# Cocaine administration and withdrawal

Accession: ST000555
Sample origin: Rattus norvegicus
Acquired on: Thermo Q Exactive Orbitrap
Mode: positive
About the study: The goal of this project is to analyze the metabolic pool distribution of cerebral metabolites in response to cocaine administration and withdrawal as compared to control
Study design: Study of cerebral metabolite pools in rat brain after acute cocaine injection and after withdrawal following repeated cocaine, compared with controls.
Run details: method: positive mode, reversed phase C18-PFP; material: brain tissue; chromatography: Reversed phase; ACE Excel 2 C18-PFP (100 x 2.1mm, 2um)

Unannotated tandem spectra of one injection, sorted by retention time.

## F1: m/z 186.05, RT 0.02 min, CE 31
169.06 100
170.09 57
167.08 55
168.28 35
110.14 25
123.12 25
151.11 14
139.17 12
142.97 11
157.12 11

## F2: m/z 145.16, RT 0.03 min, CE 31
127.06 100
85.13 66
99.10 22
98.20 4
86.20 4
103.12 4
102.09 4
126.10 4

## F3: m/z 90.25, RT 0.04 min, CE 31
72.10 100
62.08 51
73.10 12
60.76 7

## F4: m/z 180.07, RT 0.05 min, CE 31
163.15 100
134.15 65
133.09 56
162.08 39
152.13 26
135.16 18
161.09 15
151.01 15
132.04 7
123.15 4

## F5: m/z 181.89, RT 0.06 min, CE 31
134.15 100
133.14 48
135.14 43
164.00 20
163.09 11
136.17 6
154.11 6
153.20 4
165.10 3

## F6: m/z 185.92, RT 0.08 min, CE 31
169.06 100
167.07 99
170.00 80
168.21 36
110.12 34
123.22 20
139.13 16
151.06 14
143.12 14
157.17 13

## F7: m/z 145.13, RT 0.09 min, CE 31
127.08 100
85.16 75
99.13 23
126.23 7
103.20 6
86.16 4
98.10 4
102.01 4

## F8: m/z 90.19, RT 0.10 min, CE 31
72.08 100
62.15 33
61.45 26
73.15 8
58.20 3

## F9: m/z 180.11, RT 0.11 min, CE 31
163.10 100
134.15 62
133.13 51
162.11 36
135.11 23
152.09 19
151.00 16
161.10 15
132.30 9
105.12 4

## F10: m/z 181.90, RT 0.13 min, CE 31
134.12 100
135.11 44
133.11 43
164.06 17
163.24 14
136.11 6
154.18 6
162.24 4

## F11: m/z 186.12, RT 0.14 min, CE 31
169.03 100
170.00 64
167.08 42
168.30 34
123.19 24
110.10 23
151.11 13
142.92 13
157.08 11
139.14 9

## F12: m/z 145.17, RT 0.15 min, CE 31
127.06 100
85.13 69
99.10 21
86.21 5
103.13 5
98.26 4
101.97 4
126.02 3

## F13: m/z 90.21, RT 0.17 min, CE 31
72.13 100
62.21 56
61.41 20
73.18 4

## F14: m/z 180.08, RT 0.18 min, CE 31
163.16 100
134.14 66
133.11 48
162.07 31
152.17 22
135.13 19
161.16 17
151.01 13
132.13 6
147.01 4

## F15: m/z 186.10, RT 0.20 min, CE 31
169.00 100
167.10 52
170.00 49
168.26 31
123.13 28
110.11 21
151.18 14
139.12 9
157.22 9
120.13 7

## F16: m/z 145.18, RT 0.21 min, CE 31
127.06 100
85.11 72
99.10 20
103.11 5
86.14 5
102.01 4
126.16 4
98.15 3

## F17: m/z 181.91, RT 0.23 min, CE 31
134.12 100
133.11 41
135.11 39
164.02 18
163.14 14
154.08 7
136.12 5
165.05 3
162.04 3

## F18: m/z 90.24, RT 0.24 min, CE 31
72.13 100
62.17 45
61.36 16
73.17 4

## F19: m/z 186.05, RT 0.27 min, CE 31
169.02 100
170.06 74
167.06 68
168.30 39
110.15 28
123.17 23
151.01 17
139.12 13
157.12 13
143.02 12

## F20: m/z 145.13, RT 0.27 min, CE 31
127.03 100
85.15 71
99.09 21
103.12 5
86.18 5
101.99 4
98.16 4

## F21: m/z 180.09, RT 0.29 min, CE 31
163.08 100
134.14 59
133.12 51
162.12 36
152.08 22
135.22 17
151.06 17
161.14 16
132.18 5
144.90 5

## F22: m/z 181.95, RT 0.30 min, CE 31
134.13 100
133.14 50
135.11 47
164.01 21
163.08 12
154.11 8
136.13 7
165.02 4
105.13 4
162.01 3

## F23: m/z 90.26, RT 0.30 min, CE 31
72.08 100
62.03 48
61.22 9
73.22 6

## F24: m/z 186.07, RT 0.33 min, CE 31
169.05 100
167.08 75
169.99 71
168.29 38
110.12 30
123.15 25
139.17 14
151.09 14
142.93 13
157.08 12

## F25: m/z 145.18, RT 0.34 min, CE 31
127.03 100
85.16 73
99.12 19
103.20 5
86.12 4
98.14 3
102.01 3

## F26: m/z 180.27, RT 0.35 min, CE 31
163.07 100
134.13 71
133.16 52
162.06 24
135.17 18
152.11 16
161.15 9
153.12 4
151.10 4
145.07 3

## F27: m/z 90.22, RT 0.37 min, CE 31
72.06 100
62.07 67
61.11 7
73.21 4

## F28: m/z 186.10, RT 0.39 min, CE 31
169.03 100
167.08 51
170.01 42
168.30 35
123.14 26
110.15 22
151.04 17
157.10 11
139.15 10
143.03 9

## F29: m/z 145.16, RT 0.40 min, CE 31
127.09 100
85.11 84
99.14 20
86.20 5
98.23 5
103.15 5
126.25 5

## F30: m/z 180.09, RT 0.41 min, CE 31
163.07 100
134.11 59
133.09 50
162.07 27
152.11 24
161.14 18
135.09 14
150.99 12
132.14 6
147.04 4

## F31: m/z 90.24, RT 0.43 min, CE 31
72.16 100
61.91 51
73.29 6

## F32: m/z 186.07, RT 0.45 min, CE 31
169.05 100
167.09 66
170.08 45
168.26 41
110.11 27
123.12 26
151.11 17
157.08 13
139.13 11
143.14 7

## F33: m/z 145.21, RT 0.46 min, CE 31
127.03 100
85.14 85
99.10 18
103.20 5
86.13 5
98.24 4

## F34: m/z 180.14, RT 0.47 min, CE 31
163.08 100
134.16 69
133.15 53
162.03 27
152.14 22
135.12 21
161.06 13
151.04 11
132.12 5
138.20 4

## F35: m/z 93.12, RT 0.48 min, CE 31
75.12 100
85.21 13
57.07 12

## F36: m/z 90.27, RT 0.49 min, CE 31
72.18 100
62.23 43
61.42 23
73.16 11
71.47 10
58.19 4

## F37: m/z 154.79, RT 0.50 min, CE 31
137.08 100
136.07 43
109.14 39
93.09 28
95.13 16
126.15 14
122.07 13
113.08 12
110.24 11
127.18 10

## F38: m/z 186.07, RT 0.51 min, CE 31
169.04 100
167.08 71
170.09 57
168.24 42
110.08 40
123.19 24
157.07 18
139.14 14
151.24 11
149.14 7

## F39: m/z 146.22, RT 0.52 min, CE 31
129.16 100
72.16 49
75.21 26
112.16 13
58.16 4

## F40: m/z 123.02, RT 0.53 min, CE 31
81.08 100
95.17 37
67.19 13
123.18 10
57.13 10
79.09 8

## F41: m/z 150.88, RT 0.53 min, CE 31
133.06 100
107.12 61
123.12 15
109.07 15
132.14 14
93.10 5
118.11 3

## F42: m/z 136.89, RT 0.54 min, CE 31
117.94 100
118.99 67
92.99 49
95.19 40
109.12 36
108.08 33
104.01 28
91.13 27
127.95 11
90.24 11

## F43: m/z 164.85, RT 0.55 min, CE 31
131.97 100
145.97 77
147.08 72
133.99 53
117.97 44
136.03 17
133.03 16
123.18 15
121.11 15
137.14 14

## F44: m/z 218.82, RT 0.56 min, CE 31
200.89 100
218.92 5

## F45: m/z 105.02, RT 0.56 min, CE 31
87.13 100

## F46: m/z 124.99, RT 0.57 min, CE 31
115.18 100
85.03 32
97.12 22
81.21 21
107.01 17
82.12 12
98.22 11
96.16 8
103.27 6
69.09 6

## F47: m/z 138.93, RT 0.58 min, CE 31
121.05 100
95.19 11
93.07 10
111.10 10
83.07 6
109.02 5
97.13 4
81.12 4
110.13 4

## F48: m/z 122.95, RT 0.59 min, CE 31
81.22 100
95.11 75
123.12 42
105.12 32
57.10 30
104.44 13
79.10 9
67.19 7
68.21 4
69.39 3

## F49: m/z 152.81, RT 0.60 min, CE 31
121.07 100
135.14 59
125.18 56
123.99 54
136.05 33
109.39 30
108.31 25
134.05 21
107.22 16
85.10 16

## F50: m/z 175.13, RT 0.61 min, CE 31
158.12 100
157.16 80
116.10 55
60.09 49
130.18 40
70.11 7
112.04 6
114.24 5

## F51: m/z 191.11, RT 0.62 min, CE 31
122.94 100

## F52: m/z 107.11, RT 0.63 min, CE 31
106.98 100
60.10 63
89.12 17
79.42 13
91.35 11
80.25 9
88.07 4

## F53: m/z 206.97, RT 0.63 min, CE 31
122.94 100
146.93 7

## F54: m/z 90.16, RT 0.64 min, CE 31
72.13 100

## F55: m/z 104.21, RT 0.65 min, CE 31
60.16 100
104.17 47
87.15 5

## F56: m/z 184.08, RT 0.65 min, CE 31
86.13 100
125.01 27
60.17 14
87.17 4
166.14 3

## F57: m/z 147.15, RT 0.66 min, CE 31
130.06 100

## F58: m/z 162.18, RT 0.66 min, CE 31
60.12 100
103.09 100
102.23 36
85.14 7
104.09 5

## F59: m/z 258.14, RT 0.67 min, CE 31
104.12 100

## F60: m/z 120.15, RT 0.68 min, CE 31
102.13 100
74.12 93

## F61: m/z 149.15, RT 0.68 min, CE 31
130.05 100
102.14 19
131.08 17

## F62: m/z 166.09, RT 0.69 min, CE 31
75.09 100
149.00 78
74.12 37
147.90 8
131.12 7
56.10 7
102.17 5

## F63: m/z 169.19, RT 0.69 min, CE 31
78.10 100
152.05 76
74.08 42
151.01 28
77.09 16
56.19 7
134.14 6
123.03 4
102.14 3
72.21 3

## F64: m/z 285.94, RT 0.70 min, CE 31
267.99 100

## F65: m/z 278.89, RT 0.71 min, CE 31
260.98 100
243.07 27
205.02 4
225.08 3

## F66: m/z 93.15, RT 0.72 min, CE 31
75.21 100
57.13 8

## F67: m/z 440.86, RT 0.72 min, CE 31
422.82 100
261.03 72
278.90 52
325.01 23
342.84 6
225.06 3

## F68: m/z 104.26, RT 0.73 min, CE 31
86.07 100
58.13 68

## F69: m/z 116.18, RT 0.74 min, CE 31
70.10 100

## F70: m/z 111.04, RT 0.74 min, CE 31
83.14 100
69.03 38
92.88 34
67.12 31
82.08 28
84.16 24
55.69 19
103.10 18
66.02 15
111.21 13

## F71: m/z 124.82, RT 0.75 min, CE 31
97.12 100
107.17 92
82.18 70
96.11 50
81.19 44
106.05 31
108.12 16
69.07 16
58.08 14
68.18 14

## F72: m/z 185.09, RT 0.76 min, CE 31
93.14 100
167.10 33
86.24 30
110.12 21
125.03 10
139.18 10
166.16 7
157.12 6
156.03 5
75.15 5

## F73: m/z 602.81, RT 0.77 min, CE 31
486.75 100
324.89 73
584.85 29
504.82 22
260.89 20
422.85 18
485.84 17
440.99 11
504.18 8
342.83 6

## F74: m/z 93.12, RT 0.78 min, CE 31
75.24 100
57.22 6

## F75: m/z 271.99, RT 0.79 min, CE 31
254.88 100
93.17 6

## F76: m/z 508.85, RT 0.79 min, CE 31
255.00 100
416.75 27
254.34 12
346.76 6
324.92 4
415.94 4

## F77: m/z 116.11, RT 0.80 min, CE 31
70.09 100

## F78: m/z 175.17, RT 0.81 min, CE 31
112.07 100
129.01 75
157.08 24

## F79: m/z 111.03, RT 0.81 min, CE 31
83.17 100
93.15 73
69.18 46
55.15 14
68.03 13
111.26 12
67.18 11
82.10 7
94.13 7
84.17 6

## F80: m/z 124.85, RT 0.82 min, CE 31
97.16 100
107.16 93
81.20 52
96.12 42
106.08 35
69.17 19
125.14 19
82.21 16
83.18 15
68.09 10

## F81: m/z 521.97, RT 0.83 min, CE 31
486.59 100
324.88 57
504.71 11
485.63 9
342.63 5

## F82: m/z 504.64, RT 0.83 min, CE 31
324.76 100
487.12 50
486.22 22
492.36 21
389.38 16
457.52 13
330.35 11
417.06 11
443.89 11
221.23 9

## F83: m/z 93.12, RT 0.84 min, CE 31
75.16 100
57.13 9

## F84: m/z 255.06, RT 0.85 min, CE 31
123.05 100

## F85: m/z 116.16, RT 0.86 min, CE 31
70.09 100
96.99 5

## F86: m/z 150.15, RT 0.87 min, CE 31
132.02 100
150.16 97
131.10 69
133.13 44
123.19 30
103.24 20
107.11 17
121.13 15
109.18 12
122.11 12

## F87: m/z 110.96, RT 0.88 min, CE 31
83.06 100
93.15 89
69.15 34
111.07 22
67.22 12
68.16 10
84.16 9
55.18 8
82.11 8
94.15 5

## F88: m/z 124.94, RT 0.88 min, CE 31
107.15 100
97.06 49
80.99 27
106.12 23
96.16 21
69.18 15
82.17 13
108.13 12
83.06 12
79.22 9

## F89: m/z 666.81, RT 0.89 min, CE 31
324.80 100
645.44 72
550.65 66
596.80 50
631.15 47
559.39 41
647.34 39
344.86 36
262.30 32
636.32 25

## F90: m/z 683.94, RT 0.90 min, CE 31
486.51 100
428.78 66
648.39 61
504.78 31
324.82 25
554.51 25
666.65 19
429.40 13
487.23 13
567.16 12

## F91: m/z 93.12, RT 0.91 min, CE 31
75.08 100
57.14 9

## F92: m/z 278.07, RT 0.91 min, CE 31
260.10 100

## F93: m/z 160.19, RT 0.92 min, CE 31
101.04 100
60.12 70
83.09 7
102.07 4

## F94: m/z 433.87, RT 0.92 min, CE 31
416.78 100
254.84 36
324.92 27
416.13 9
415.31 6
324.24 5

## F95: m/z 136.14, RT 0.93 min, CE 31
136.11 100
89.20 97
107.05 62
118.04 27
93.20 23
90.14 18
117.15 17
73.07 12
108.10 10
119.13 8

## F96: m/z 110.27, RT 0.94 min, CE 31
93.06 100
82.10 12
83.19 9
68.09 9
67.16 6
81.08 4
110.17 3

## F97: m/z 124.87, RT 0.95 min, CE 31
107.07 100
97.09 40
81.19 19
96.15 19
106.11 17
82.16 15
69.10 15
108.19 14
68.20 11
125.05 11

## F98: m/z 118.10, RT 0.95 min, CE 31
72.12 100

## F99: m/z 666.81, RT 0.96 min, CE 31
324.87 100
647.93 92
568.10 65
306.36 53
471.25 37
463.24 36
364.20 25
477.15 19

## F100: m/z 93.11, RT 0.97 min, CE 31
75.15 100
57.15 15
